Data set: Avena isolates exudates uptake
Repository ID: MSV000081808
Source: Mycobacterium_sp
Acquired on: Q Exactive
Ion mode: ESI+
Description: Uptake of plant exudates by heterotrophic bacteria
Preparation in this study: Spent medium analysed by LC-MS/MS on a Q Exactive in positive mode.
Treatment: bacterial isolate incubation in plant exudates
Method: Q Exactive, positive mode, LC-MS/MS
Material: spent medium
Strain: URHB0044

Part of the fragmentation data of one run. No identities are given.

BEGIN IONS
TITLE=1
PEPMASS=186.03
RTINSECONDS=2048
181.0296 95
163.0189 100
130.9393 6
88.0226 28
END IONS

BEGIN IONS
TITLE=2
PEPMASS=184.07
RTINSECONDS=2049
168.0798 22
141.9617 14
125.0005 72
101.0099 14
86.0975 100
70.0719 14
60.0821 25
END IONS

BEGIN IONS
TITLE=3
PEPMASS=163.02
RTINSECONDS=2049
163.0191 100
139.0191 10
109.1332 4
105.0345 43
81.0493 4
62.9829 5
END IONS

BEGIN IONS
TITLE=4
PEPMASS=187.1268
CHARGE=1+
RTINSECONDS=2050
187.1272 98
181.0298 31
163.0190 29
130.9393 8
105.0493 3
88.0226 100
83.0866 16
END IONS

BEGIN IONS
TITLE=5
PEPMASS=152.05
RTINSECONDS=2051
152.0479 100
90.0871 1
59.0741 20
58.0662 13
END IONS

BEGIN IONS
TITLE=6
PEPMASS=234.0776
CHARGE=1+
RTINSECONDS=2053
234.0774 75
154.9613 6
151.0931 6
149.0603 8
144.9936 100
128.9543 41
112.0741 31
92.0249 6
88.0229 8
65.0059 5
END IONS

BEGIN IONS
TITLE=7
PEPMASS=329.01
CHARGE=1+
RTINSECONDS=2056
252.9982 5
176.9902 15
174.9929 37
98.9851 100
END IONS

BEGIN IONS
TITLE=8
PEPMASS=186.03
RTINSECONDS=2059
181.0295 100
163.0189 98
130.9391 3
88.0226 38
83.0867 3
END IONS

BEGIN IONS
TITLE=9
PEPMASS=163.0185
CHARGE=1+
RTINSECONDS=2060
163.0189 100
105.0344 52
90.0159 5
78.8695 5
END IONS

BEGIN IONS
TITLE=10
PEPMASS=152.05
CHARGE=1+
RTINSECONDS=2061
152.0479 100
146.8296 1
112.8714 1
59.0741 20
58.0663 13
END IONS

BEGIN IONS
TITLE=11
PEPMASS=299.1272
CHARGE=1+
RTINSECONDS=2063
243.0645 19
187.0018 100
171.0989 4
153.0141 6
130.9393 51
57.0710 4
END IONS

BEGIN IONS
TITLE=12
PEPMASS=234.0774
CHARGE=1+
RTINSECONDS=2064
234.0776 76
205.1237 11
149.0616 6
144.9936 100
128.9541 35
112.0742 29
110.9156 6
66.8857 4
END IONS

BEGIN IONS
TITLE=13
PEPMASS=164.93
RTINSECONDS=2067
164.9307 86
160.0454 12
148.1636 8
142.0356 100
132.0280 7
119.0199 30
80.1075 7
72.0456 7
62.9828 9
59.0841 5
END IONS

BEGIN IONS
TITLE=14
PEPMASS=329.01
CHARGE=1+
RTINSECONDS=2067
252.9982 11
251.0007 11
176.9897 12
174.9928 38
98.9851 100
END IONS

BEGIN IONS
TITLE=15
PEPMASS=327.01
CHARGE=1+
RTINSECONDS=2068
251.0009 17
212.8790 3
174.9928 46
98.9851 100
END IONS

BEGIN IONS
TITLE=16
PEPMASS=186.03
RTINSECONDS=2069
181.0293 100
163.0188 98
139.0186 3
88.0225 39
83.0866 7
END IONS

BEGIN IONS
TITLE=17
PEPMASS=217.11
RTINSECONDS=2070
217.1081 100
200.1059 8
173.0815 68
155.0705 50
144.9940 8
129.9112 6
118.8844 7
111.0451 23
94.1162 5
76.0004 5
END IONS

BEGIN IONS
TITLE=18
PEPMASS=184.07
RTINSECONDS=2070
157.2064 17
125.0005 85
91.0700 18
86.0975 100
60.0822 16
END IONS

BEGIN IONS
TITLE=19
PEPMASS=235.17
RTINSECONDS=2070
235.1702 100
212.9053 2
179.1077 7
144.9938 9
128.9543 11
112.0742 1
74.9133 1
57.0711 2
END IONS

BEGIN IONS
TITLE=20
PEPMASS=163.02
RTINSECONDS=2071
163.0187 100
139.0184 8
136.9510 6
133.1640 6
121.0080 9
106.0839 4
105.0343 49
END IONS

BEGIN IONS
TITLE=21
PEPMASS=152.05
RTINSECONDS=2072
152.0479 100
149.9699 1
107.0869 1
59.0741 17
58.0663 14
END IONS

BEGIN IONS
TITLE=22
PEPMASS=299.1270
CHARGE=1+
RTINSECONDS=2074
272.0812 4
243.0648 18
187.0018 100
153.0144 5
146.1603 4
142.0546 4
130.9389 37
75.0605 3
END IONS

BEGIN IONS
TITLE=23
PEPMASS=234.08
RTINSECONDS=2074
234.0777 100
205.1244 5
168.1953 5
149.0605 5
144.9937 72
128.9543 29
112.0741 22
93.9164 4
88.0223 6
66.0353 4
END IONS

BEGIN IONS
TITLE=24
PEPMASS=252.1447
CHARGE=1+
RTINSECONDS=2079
252.1450 100
132.1022 3
104.1078 51
98.9851 50
88.8870 2
81.0222 2
69.0347 2
59.0504 3
END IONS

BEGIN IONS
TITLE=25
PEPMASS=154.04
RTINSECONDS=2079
149.9722 57
131.9618 23
90.8812 17
59.0741 100
58.0662 85
END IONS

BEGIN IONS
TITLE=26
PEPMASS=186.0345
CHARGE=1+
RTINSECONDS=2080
181.0293 100
163.0187 93
130.9393 3
88.0224 44
83.0866 7
END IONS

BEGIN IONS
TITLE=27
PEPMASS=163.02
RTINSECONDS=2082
163.0188 100
139.0186 12
121.0085 7
105.0344 38
64.0317 4
END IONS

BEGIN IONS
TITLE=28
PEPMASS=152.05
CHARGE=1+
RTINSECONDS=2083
152.0479 100
126.8601 1
89.0607 1
59.0741 20
58.0663 16
END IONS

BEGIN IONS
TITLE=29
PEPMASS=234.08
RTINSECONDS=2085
234.0772 100
205.1226 7
188.0567 4
144.9935 84
128.9541 36
112.0741 17
88.0230 7
60.9651 3
60.9608 3
52.9312 4
END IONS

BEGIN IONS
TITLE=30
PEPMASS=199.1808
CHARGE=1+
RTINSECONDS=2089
199.1818 72
175.9858 14
157.9753 4
116.9725 4
111.1175 28
100.0765 31
74.0975 100
69.0709 20
END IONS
